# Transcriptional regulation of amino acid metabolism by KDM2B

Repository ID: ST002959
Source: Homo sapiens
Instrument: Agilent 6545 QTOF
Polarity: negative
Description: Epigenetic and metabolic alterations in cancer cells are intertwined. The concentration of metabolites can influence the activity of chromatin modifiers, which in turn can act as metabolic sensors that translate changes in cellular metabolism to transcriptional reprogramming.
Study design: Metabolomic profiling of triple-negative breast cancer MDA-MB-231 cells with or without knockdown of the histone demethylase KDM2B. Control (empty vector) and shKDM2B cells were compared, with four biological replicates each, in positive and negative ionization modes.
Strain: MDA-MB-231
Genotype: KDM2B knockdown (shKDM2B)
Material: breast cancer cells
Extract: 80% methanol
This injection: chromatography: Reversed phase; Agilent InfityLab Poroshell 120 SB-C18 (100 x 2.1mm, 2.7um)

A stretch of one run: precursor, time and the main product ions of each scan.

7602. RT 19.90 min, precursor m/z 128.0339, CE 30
55.1975:32 69.7892:27 71.4771:41 78.4554:31 95.7171:30 126.4741:33 128.0344:100

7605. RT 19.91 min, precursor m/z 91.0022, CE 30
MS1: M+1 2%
66.3203:96 71.5948:100 74.1473:71

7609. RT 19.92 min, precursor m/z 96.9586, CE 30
78.9574:12 79.9557:4 96.9584:100

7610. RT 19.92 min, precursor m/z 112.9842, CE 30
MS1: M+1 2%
68.9943:100 69.9971:2 73.9974:1 112.9837:4

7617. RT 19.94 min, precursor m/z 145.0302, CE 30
63.0258:9 87.0244:24 101.0036:22 145.0300:100

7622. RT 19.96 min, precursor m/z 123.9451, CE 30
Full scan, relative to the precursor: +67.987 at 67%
61.1990:92 64.8964:93 91.8870:100 103.5882:97 113.6657:94

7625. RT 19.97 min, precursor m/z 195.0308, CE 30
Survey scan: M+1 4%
61.0087:25 89.0033:75 92.9276:100 116.9995:40 130.9924:18 150.8974:29 160.8406:71 165.8918:27 190.9997:33 193.0150:33

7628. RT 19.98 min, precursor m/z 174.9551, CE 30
75.0074:5 100.0077:17 101.0035:30 103.9189:10 118.9647:9 130.9425:77 145.0284:11 146.0257:13 146.9608:100 160.9758:3

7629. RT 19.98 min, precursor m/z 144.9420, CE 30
52.0195:30 70.9839:90 87.0244:100 101.0036:50 108.8711:33 120.1039:33

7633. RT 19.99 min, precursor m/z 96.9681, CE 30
78.9574:100 79.9557:36

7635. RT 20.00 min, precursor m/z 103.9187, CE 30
56.0068:7 62.0079:7 72.9916:17 87.9238:15 91.0316:8 103.9190:100

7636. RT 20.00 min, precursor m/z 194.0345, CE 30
61.0087:31 89.0035:56 90.9321:63 92.9276:100 96.9584:18 116.9981:21 148.9168:15 150.8978:20 164.0350:15 190.9990:21

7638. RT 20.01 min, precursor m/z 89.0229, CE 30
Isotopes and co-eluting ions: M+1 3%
64.4004:4 68.6644:4 71.0123:5 72.6051:4 89.0233:100

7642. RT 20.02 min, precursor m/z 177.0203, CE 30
78.9574:31 90.9320:5 100.0076:16 101.0036:100 118.8983:8 131.0149:9 141.8672:8 146.0257:25 158.9249:11 175.0035:16

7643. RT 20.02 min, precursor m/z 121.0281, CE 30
50.2337:4 59.1844:4 64.3666:5 71.6851:5 92.9003:4 104.3059:5 108.3536:5 121.0281:100

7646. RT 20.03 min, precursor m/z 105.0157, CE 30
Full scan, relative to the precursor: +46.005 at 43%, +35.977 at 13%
59.0124:28 72.0810:37 72.9916:55 87.9238:56 105.0179:100

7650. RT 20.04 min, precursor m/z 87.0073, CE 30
58.4790:46 63.6849:44 85.0065:46 87.0075:100

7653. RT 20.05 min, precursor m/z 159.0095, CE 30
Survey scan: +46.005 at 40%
87.9238:2 100.0078:10 101.0036:19 114.9874:5 130.9827:11 141.8672:3 155.8645:3 159.0102:100

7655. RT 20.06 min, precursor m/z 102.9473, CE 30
56.9353:22 60.8787:20 63.5338:24 71.1885:69 77.6684:21 84.2489:24 87.9238:100 95.3045:22

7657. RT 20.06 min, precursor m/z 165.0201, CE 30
75.0074:25 82.0767:21 89.0033:33 96.9584:52 116.9045:24 118.9254:20 122.8932:57 136.9320:94 163.0038:100 165.0198:34

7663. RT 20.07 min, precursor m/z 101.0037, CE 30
82.0218:8 84.9701:8 101.0035:100

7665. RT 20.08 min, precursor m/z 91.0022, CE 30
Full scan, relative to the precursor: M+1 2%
64.3167:44 71.4748:100 77.1323:38 79.9062:38

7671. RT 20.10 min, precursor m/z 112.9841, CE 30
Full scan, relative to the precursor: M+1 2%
68.9943:100 79.9495:1 83.0035:1 112.9837:4

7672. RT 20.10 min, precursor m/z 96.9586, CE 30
78.9574:12 79.9557:4 96.9584:100

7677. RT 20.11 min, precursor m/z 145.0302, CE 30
71.0833:24 87.0244:26 101.0036:21 101.9499:8 145.0300:100

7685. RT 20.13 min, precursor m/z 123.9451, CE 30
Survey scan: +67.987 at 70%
53.4430:45 68.5523:58 71.5638:100 74.2019:48 78.1393:51 94.6819:45 107.2306:50

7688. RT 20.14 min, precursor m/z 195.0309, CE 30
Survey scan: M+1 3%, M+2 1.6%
61.0088:24 89.0034:63 92.9276:100 116.9978:25 118.8983:23 148.9185:18 160.8403:80 165.8918:20 193.0151:24 195.0301:16

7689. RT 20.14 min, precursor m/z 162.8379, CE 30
72.9626:3 87.0244:4 101.0026:3 103.0196:4 103.9190:8 118.9906:11 133.0309:5 157.8621:3 160.8403:5 162.8380:100

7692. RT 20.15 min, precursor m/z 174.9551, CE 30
72.9916:4 75.0074:3 100.0077:15 101.0037:32 103.9191:11 118.9649:9 130.9427:100 145.0284:10 146.0257:20 146.9593:91

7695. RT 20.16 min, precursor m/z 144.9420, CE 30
56.0756:30 72.9620:41 87.0244:100 101.0036:59
